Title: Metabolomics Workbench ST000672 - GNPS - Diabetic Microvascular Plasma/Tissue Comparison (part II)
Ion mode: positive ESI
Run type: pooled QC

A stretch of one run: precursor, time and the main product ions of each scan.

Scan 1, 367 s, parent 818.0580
main peaks (>20%):
184.0728	806.5612	807.5696
other peaks (<20%):
185.0764	550.3280	629.5525	645.4843	646.4849	769.4774	770.4789	808.5748	809.5825	810.5682	818.0572

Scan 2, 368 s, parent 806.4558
main peaks (>20%):
184.0721	803.9930
other peaks (<20%):
86.0977	124.9996	166.0623	184.8576	184.9656	185.0637	185.1674	478.3278	496.3378	550.3260	568.3350	623.5005

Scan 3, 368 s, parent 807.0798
main peaks (>20%):
184.0725
other peaks (<20%):
86.0977	124.9995	496.3354	803.9923

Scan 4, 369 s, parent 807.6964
main peaks (>20%):
184.0722	185.0742	804.9930
other peaks (<20%):
86.0978	124.9996	166.0619	184.8580	184.9626	496.3379	497.3412	551.3286	624.5029

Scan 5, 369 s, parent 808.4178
main peaks (>20%):
184.0732	185.0758	186.0776
other peaks (<20%):
86.0978	125.0001	805.9957

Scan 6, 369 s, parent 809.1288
main peaks (>20%):
184.0733	185.0763
other peaks (<20%):
125.0002	186.0781	806.0031

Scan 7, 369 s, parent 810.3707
main peaks (>20%):
184.0734	185.0759	186.0776
other peaks (<20%):
187.0804	807.9952

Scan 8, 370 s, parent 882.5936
main peaks (>20%):
605.5471	882.5967
other peaks (<20%):
184.0726	783.5730	865.5746

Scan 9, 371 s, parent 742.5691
main peaks (>20%):
184.0730	601.5079
other peaks (<20%):
313.2736	314.2776	315.2793	599.5000	600.5035

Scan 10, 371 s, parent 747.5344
main peaks (>20%):
184.0726	364.2596	365.2622	383.2578	384.2596	385.2733	386.2757	606.4934
other peaks (<20%):
266.2820	362.2443	363.2470	507.2643	605.4841	729.5023

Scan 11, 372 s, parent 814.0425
main peaks (>20%):
184.0727	628.5361	629.5428	673.5195	814.0383
other peaks (<20%):
341.3076	478.3203	479.3275	526.3297	550.3232	627.5191	627.5410	778.5740	811.9545

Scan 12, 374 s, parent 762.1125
main peaks (>20%):
184.0732	185.0756	186.0776
other peaks (<20%):
124.9995	187.0828	577.5403	621.4785	759.1443	760.1574
